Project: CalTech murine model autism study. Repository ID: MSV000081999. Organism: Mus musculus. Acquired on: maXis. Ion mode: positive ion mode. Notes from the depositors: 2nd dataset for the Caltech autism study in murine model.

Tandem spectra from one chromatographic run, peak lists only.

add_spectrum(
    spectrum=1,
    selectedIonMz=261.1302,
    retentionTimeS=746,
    peak_mz=[90.975, 184.888, 189.001, 210.886, 216.149, 218.129, 220.090, 231.166, 261.132],
    rel=[68, 125, 77, 33, 59, 33, 104, 83, 999]
)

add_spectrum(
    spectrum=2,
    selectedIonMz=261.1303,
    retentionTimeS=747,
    peak_mz=[90.980, 163.906, 170.108, 174.067, 193.013, 228.896, 230.859, 231.859, 237.995, 251.912, 258.884, 261.129],
    rel=[93, 73, 79, 65, 52, 76, 76, 46, 52, 54, 87, 999]
)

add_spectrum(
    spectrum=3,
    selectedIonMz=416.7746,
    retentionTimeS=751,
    peak_mz=[80.947, 82.945, 121.026, 186.896, 190.902, 190.972, 194.090, 202.163, 209.915, 246.936, 249.885, 265.026, 276.919, 281.100, 314.244, 396.021, 414.287, 415.112],
    rel=[999, 84, 103, 88, 275, 195, 81, 84, 88, 95, 114, 81, 154, 81, 81, 110, 99, 88]
)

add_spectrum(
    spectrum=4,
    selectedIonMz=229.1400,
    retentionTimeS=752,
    peak_mz=[82.945, 118.968, 119.975, 128.962, 133.100, 146.951, 149.073, 160.965, 184.889, 186.985, 187.057, 187.982, 189.117, 195.137, 204.964, 204.988, 212.242, 229.138],
    rel=[45, 29, 54, 26, 37, 42, 56, 31, 41, 109, 29, 28, 26, 25, 29, 25, 30, 999]
)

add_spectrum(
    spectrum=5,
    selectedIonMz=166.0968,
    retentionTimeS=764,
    peak_mz=[124.037, 124.084, 138.127, 148.086, 164.106, 166.098],
    rel=[54, 553, 143, 183, 76, 999]
)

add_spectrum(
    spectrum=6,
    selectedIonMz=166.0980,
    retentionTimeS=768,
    peak_mz=[122.965, 123.089, 124.084, 125.082, 134.856, 148.086, 149.097, 150.125, 151.012, 166.100],
    rel=[53, 90, 224, 50, 137, 187, 100, 74, 74, 999]
)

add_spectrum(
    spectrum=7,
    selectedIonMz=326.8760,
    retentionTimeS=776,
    peak_mz=[90.976, 96.921, 158.962, 184.987, 208.889, 216.922, 226.068, 235.896, 253.915, 261.893, 262.896, 264.892, 279.900, 281.896, 284.910, 285.911, 285.981, 325.168],
    rel=[417, 116, 999, 131, 89, 231, 112, 255, 120, 177, 208, 89, 224, 100, 201, 85, 104, 85]
)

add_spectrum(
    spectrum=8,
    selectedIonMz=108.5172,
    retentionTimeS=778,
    peak_mz=[107.967, 108.080, 108.518],
    rel=[195, 999, 250]
)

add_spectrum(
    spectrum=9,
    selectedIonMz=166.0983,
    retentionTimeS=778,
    peak_mz=[80.946, 85.038, 124.085, 125.084, 148.092, 151.043, 166.096],
    rel=[43, 81, 548, 95, 154, 89, 999]
)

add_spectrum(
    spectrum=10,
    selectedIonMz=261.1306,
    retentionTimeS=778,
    peak_mz=[90.975, 135.004, 161.097, 162.997, 170.994, 177.110, 191.888, 201.135, 203.151, 222.159, 222.976, 251.910, 261.130],
    rel=[127, 90, 90, 86, 156, 94, 94, 98, 139, 78, 131, 123, 999]
)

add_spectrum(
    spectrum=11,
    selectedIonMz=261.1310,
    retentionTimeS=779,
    peak_mz=[90.978, 149.107, 185.873, 193.009, 218.144, 221.000, 233.893, 238.872, 256.888, 261.132],
    rel=[56, 46, 43, 81, 58, 71, 61, 76, 41, 999]
)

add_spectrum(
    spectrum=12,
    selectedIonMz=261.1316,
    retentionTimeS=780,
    peak_mz=[83.009, 90.973, 132.983, 135.001, 140.082, 149.070, 193.001, 204.153, 215.884, 230.878, 261.131],
    rel=[104, 166, 56, 80, 59, 65, 77, 68, 77, 56, 999]
)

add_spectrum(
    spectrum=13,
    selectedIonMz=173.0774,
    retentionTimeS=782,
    peak_mz=[101.070, 130.060, 133.924, 155.060, 156.085, 169.951, 173.079],
    rel=[53, 101, 32, 46, 48, 97, 999]
)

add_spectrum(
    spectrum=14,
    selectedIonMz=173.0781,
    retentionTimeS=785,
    peak_mz=[89.068, 90.976, 102.074, 106.949, 113.073, 130.058, 151.925, 173.077],
    rel=[79, 51, 77, 82, 49, 97, 74, 999]
)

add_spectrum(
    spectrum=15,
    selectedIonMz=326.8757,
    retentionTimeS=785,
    peak_mz=[82.945, 90.975, 150.006, 152.076, 158.962, 188.910, 198.908, 216.921, 217.927, 235.878, 240.883, 243.882, 258.007, 261.891, 267.064, 279.910, 281.901, 302.919],
    rel=[127, 999, 79, 76, 453, 73, 90, 79, 65, 65, 76, 65, 79, 93, 70, 107, 248, 172]
)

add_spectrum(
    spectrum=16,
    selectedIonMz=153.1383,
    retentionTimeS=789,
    peak_mz=[111.094, 112.098, 124.086, 139.074, 142.973, 153.139],
    rel=[47, 26, 56, 35, 26, 999]
)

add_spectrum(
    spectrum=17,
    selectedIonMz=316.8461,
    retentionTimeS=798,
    peak_mz=[80.948, 82.943, 90.962, 90.974, 148.939, 158.934, 158.961, 181.948, 184.885, 184.979, 190.973, 201.857, 206.168, 206.899, 224.981, 287.891, 294.967, 315.189],
    rel=[999, 101, 87, 183, 227, 53, 198, 130, 140, 140, 222, 101, 140, 77, 101, 77, 87, 154]
)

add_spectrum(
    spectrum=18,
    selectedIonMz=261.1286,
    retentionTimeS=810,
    peak_mz=[90.974, 120.985, 132.985, 135.001, 159.091, 178.878, 179.116, 188.075, 189.096, 206.137, 217.141, 227.060, 237.998, 254.855, 254.903, 256.003, 259.180, 261.129],
    rel=[153, 39, 27, 55, 45, 59, 45, 41, 35, 71, 47, 41, 27, 37, 53, 31, 51, 999]
)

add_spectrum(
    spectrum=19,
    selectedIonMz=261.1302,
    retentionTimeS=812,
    peak_mz=[80.950, 204.125, 212.035, 219.144, 230.055, 233.888, 243.197, 244.117, 259.111, 259.218, 261.129],
    rel=[49, 80, 75, 31, 52, 73, 80, 33, 40, 99, 999]
)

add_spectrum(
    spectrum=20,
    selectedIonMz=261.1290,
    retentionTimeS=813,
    peak_mz=[124.123, 147.995, 158.966, 164.105, 180.872, 180.990, 193.984, 203.058, 203.079, 203.219, 210.881, 238.874, 259.130, 261.130],
    rel=[67, 79, 46, 92, 92, 162, 75, 71, 58, 75, 100, 121, 104, 999]
)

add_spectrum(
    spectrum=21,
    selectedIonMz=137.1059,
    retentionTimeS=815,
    peak_mz=[82.049, 109.076, 113.947, 119.058, 128.015, 137.107],
    rel=[54, 113, 54, 140, 122, 999]
)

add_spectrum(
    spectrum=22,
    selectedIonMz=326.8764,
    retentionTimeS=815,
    peak_mz=[90.977, 109.875, 158.962, 190.905, 204.910, 208.915, 216.920, 240.877, 252.911, 258.881, 261.898, 263.893, 279.905, 284.307, 284.912, 286.055, 296.819, 325.143],
    rel=[999, 103, 309, 150, 100, 162, 131, 87, 94, 81, 297, 253, 231, 150, 128, 112, 91, 84]
)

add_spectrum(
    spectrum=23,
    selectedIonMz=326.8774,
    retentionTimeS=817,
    peak_mz=[90.976, 116.968, 131.079, 138.908, 158.963, 190.013, 190.902, 193.041, 203.894, 228.895, 235.899, 261.897, 263.895, 267.033, 279.902, 281.918, 284.907, 297.913],
    rel=[521, 150, 102, 106, 999, 248, 115, 137, 124, 102, 102, 203, 164, 106, 203, 155, 177, 124]
)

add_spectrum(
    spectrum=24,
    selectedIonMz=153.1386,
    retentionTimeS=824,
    peak_mz=[84.080, 153.138],
    rel=[32, 999]
)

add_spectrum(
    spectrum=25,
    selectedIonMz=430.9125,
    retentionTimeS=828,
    peak_mz=[90.976, 117.960, 158.964, 179.984, 186.885, 226.951, 227.953, 228.944, 266.846, 294.930, 296.090, 303.000, 304.966, 310.968, 362.930, 428.213, 428.301, 429.311],
    rel=[174, 50, 304, 45, 50, 999, 63, 70, 78, 164, 60, 53, 48, 73, 116, 65, 63, 148]
)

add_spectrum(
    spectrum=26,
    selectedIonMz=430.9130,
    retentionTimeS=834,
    peak_mz=[158.962, 162.994, 168.038, 184.889, 190.002, 220.869, 220.951, 226.951, 229.967, 230.986, 242.850, 298.967, 362.923, 409.174, 428.300, 429.274, 429.314, 429.353],
    rel=[368, 85, 89, 79, 131, 85, 92, 999, 95, 69, 76, 76, 85, 95, 92, 155, 99, 89]
)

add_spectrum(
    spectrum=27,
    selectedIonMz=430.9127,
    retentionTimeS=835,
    peak_mz=[82.946, 90.976, 158.963, 171.104, 206.891, 218.929, 219.078, 226.950, 227.953, 245.837, 291.099, 294.937, 298.841, 304.978, 315.966, 362.918, 400.248, 429.328],
    rel=[104, 114, 246, 90, 132, 184, 101, 999, 97, 108, 121, 142, 94, 101, 111, 177, 153, 142]
)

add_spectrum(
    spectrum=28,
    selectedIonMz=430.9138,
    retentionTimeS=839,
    peak_mz=[104.975, 118.974, 158.962, 216.915, 218.025, 226.912, 226.951, 226.996, 227.954, 242.848, 306.899, 315.961, 319.068, 330.943, 361.859, 362.929, 390.976, 428.302],
    rel=[69, 132, 399, 63, 72, 72, 999, 77, 138, 72, 63, 115, 98, 69, 72, 172, 86, 118]
)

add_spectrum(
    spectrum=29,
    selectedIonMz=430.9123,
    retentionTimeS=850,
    peak_mz=[90.976, 107.968, 115.962, 158.962, 162.998, 205.032, 214.251, 217.057, 218.927, 226.950, 244.931, 294.933, 295.003, 295.919, 315.177, 362.929, 376.122, 429.274],
    rel=[519, 94, 77, 557, 108, 87, 136, 87, 94, 999, 97, 164, 104, 87, 108, 205, 77, 198]
)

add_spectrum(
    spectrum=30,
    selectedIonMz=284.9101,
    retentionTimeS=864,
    peak_mz=[80.946, 82.943, 90.979, 97.103, 150.935, 158.961, 162.063, 170.039, 216.881, 216.922, 218.918, 240.864, 241.949, 248.906, 256.889, 261.886, 279.891, 283.193],
    rel=[251, 122, 213, 95, 118, 125, 99, 140, 95, 999, 125, 114, 160, 103, 152, 198, 163, 148]
)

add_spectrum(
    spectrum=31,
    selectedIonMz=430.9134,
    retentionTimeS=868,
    peak_mz=[90.976, 107.964, 146.993, 147.046, 158.036, 158.965, 196.864, 217.926, 226.950, 228.927, 258.005, 294.937, 346.854, 362.937, 366.985, 428.305, 428.364, 429.299],
    rel=[240, 43, 75, 41, 68, 91, 41, 46, 999, 60, 75, 168, 48, 108, 56, 56, 46, 43]
)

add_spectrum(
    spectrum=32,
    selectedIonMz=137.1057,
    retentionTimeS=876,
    peak_mz=[136.065, 136.087, 137.067, 137.106],
    rel=[77, 112, 49, 999]
)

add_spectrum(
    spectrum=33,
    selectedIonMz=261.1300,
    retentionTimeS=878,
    peak_mz=[90.975, 121.058, 123.118, 128.956, 164.077, 165.112, 179.104, 181.008, 187.089, 206.126, 216.059, 216.887, 245.158, 261.129],
    rel=[99, 96, 64, 113, 85, 81, 145, 78, 81, 103, 74, 103, 64, 999]
)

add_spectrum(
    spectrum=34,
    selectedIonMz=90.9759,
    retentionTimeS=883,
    peak_mz=[78.997, 88.004],
    rel=[140, 999]
)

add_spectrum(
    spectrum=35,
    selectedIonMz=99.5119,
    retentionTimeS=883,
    peak_mz=[82.060, 83.997, 88.004, 91.004, 97.009, 98.008],
    rel=[40, 46, 453, 46, 999, 46]
)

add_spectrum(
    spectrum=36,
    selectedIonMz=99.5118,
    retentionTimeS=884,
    peak_mz=[78.997, 88.004, 96.980, 97.009, 98.008],
    rel=[42, 77, 44, 999, 94]
)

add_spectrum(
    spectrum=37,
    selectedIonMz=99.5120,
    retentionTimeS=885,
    peak_mz=[88.003, 92.947, 97.009, 98.002],
    rel=[250, 48, 999, 77]
)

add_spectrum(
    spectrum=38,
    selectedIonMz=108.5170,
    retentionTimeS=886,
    peak_mz=[86.008, 87.003, 87.045, 93.014, 94.012, 95.010, 96.010, 97.011, 97.952, 98.014, 98.939, 99.946, 100.014, 103.943, 105.031, 106.012, 107.015],
    rel=[544, 494, 191, 213, 146, 438, 999, 573, 112, 825, 112, 157, 331, 123, 225, 382, 253]
)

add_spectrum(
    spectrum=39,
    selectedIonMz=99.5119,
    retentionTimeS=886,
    peak_mz=[78.999, 87.004, 88.004, 96.009, 97.009, 98.008],
    rel=[42, 175, 308, 245, 999, 82]
)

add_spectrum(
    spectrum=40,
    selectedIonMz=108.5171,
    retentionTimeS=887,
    peak_mz=[82.000, 86.007, 87.003, 92.025, 95.011, 95.031, 96.009, 96.049, 97.010, 98.013, 104.016, 104.039, 104.992, 105.015],
    rel=[65, 453, 999, 70, 202, 174, 808, 84, 279, 253, 144, 91, 65, 197]
)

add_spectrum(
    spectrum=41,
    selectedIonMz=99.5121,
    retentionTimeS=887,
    peak_mz=[77.996, 78.999, 87.003, 88.004, 90.947, 96.008, 97.010, 98.006],
    rel=[41, 61, 676, 487, 66, 354, 999, 130]
)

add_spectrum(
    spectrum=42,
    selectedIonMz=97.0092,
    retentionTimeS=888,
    peak_mz=[87.004, 95.009, 97.010],
    rel=[999, 93, 467]
)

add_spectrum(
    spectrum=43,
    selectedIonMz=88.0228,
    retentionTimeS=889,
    peak_mz=[86.006],
    rel=[999]
)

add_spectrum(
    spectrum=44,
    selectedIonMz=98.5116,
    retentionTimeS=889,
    peak_mz=[77.999, 86.006, 87.004, 95.010, 96.009, 97.009],
    rel=[129, 55, 999, 101, 899, 213]
)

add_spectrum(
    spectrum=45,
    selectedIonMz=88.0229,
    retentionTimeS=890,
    peak_mz=[77.998, 86.006],
    rel=[319, 999]
)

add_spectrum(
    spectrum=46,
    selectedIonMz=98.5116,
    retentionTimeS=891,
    peak_mz=[78.000, 86.006, 87.004, 90.947, 96.008],
    rel=[70, 56, 808, 80, 999]
)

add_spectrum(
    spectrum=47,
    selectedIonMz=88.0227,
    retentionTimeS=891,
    peak_mz=[77.000, 86.004],
    rel=[148, 999]
)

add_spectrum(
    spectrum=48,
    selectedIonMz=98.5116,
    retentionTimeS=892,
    peak_mz=[77.998, 86.006, 87.003, 90.946, 96.009, 97.007],
    rel=[68, 84, 734, 48, 999, 47]
)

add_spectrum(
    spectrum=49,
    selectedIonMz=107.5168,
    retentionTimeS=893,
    peak_mz=[79.019, 84.013, 86.007, 90.925, 93.004, 93.021, 94.992, 95.011],
    rel=[171, 178, 643, 322, 280, 363, 137, 999]
)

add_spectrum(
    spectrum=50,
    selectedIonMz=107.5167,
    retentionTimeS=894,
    peak_mz=[86.006, 87.004, 88.951, 90.950, 93.024, 95.010, 96.009, 97.950, 98.946, 100.016, 100.873],
    rel=[520, 235, 512, 244, 999, 471, 284, 203, 162, 300, 260]
)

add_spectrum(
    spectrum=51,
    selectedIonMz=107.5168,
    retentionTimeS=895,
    peak_mz=[77.001, 79.020, 84.013, 86.005, 86.994, 93.020, 98.012, 105.017],
    rel=[189, 156, 350, 999, 194, 166, 118, 275]
)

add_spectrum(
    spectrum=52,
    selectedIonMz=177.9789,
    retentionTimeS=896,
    peak_mz=[114.973, 124.968, 128.950, 131.001, 131.976, 134.957, 135.949, 141.960, 149.006, 152.965, 153.958, 155.976, 158.958, 159.967, 160.968, 162.968, 167.022, 177.977],
    rel=[239, 287, 260, 212, 351, 436, 398, 271, 250, 271, 367, 356, 537, 303, 228, 197, 292, 999]
)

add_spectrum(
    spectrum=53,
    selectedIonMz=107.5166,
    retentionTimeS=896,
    peak_mz=[86.008, 86.117, 87.005, 89.977, 93.020, 94.946, 95.013, 97.950, 98.013, 98.091, 99.011, 102.024],
    rel=[532, 510, 999, 380, 999, 217, 988, 391, 326, 130, 369, 380]
)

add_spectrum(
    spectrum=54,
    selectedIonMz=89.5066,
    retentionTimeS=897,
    peak_mz=[77.999, 86.007, 87.004],
    rel=[49, 85, 999]
)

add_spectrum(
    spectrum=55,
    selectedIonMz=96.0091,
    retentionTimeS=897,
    peak_mz=[77.000, 77.999, 86.005, 87.004, 88.952, 90.947, 96.008],
    rel=[75, 65, 377, 888, 69, 173, 999]
)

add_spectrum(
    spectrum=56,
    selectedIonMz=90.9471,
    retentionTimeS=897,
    peak_mz=[77.998, 87.004, 88.023, 90.948],
    rel=[98, 999, 60, 278]
)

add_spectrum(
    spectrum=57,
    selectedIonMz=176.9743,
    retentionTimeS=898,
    peak_mz=[84.960, 92.900, 114.972, 115.978, 124.973, 128.949, 131.005, 131.972, 134.956, 135.945, 149.012, 151.938, 152.967, 153.958, 158.962, 159.968, 165.973, 167.018],
    rel=[548, 346, 583, 259, 350, 390, 381, 245, 675, 416, 999, 307, 403, 285, 298, 342, 223, 342]
)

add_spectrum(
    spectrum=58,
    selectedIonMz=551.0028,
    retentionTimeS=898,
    peak_mz=[74.932, 115.958, 133.970, 247.933, 321.932, 517.988, 525.995, 526.993, 527.493, 528.000, 537.000, 538.502],
    rel=[63, 85, 182, 87, 79, 54, 66, 999, 181, 165, 65, 68]
)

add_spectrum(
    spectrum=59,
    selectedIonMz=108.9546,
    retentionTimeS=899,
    peak_mz=[77.998, 81.936, 86.006, 87.004, 90.947, 96.009, 99.948, 105.013],
    rel=[71, 41, 51, 999, 168, 645, 286, 57]
)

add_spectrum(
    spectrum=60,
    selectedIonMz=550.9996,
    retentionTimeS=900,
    peak_mz=[90.999, 115.958, 133.969, 222.972, 449.160, 519.008, 525.996, 526.931, 526.994, 527.494, 538.501, 539.002, 539.501, 540.989, 548.518],
    rel=[41, 44, 168, 41, 48, 45, 153, 48, 999, 263, 935, 329, 191, 42, 44]
)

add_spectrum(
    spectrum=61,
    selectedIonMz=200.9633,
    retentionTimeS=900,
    peak_mz=[90.945, 114.971, 115.979, 116.975, 128.950, 131.971, 132.965, 134.985, 135.944, 146.961, 149.984, 153.926, 158.961, 159.968, 176.018, 176.971, 177.977, 178.971],
    rel=[96, 178, 68, 65, 301, 89, 100, 58, 201, 61, 85, 61, 999, 200, 67, 566, 174, 90]
)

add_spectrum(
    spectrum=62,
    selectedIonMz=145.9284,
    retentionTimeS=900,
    peak_mz=[82.052, 84.961, 102.968, 112.956, 113.964, 115.963, 117.959, 118.942, 121.964, 122.961, 123.962, 125.107, 126.912, 126.968, 129.086, 131.958, 131.971, 143.995],
    rel=[87, 230, 124, 87, 127, 121, 127, 90, 999, 109, 304, 84, 71, 174, 93, 74, 96, 84]
)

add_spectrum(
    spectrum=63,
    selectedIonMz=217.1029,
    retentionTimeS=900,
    peak_mz=[79.023, 92.905, 118.942, 133.928, 141.006, 141.958, 151.938, 152.964, 158.960, 162.934, 171.964, 174.953, 195.006, 195.980, 196.028, 196.954, 213.968, 217.104],
    rel=[74, 70, 59, 63, 78, 59, 133, 111, 61, 67, 78, 89, 63, 72, 83, 150, 65, 999]
)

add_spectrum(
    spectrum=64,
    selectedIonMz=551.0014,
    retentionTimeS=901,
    peak_mz=[115.960, 133.972, 151.973, 167.938, 247.938, 248.919, 306.976, 319.940, 321.924, 327.984, 342.910, 433.941, 525.998, 526.994, 527.493, 527.991, 537.011, 538.007],
    rel=[199, 171, 50, 76, 218, 69, 53, 58, 68, 55, 58, 56, 92, 999, 285, 63, 105, 75]
)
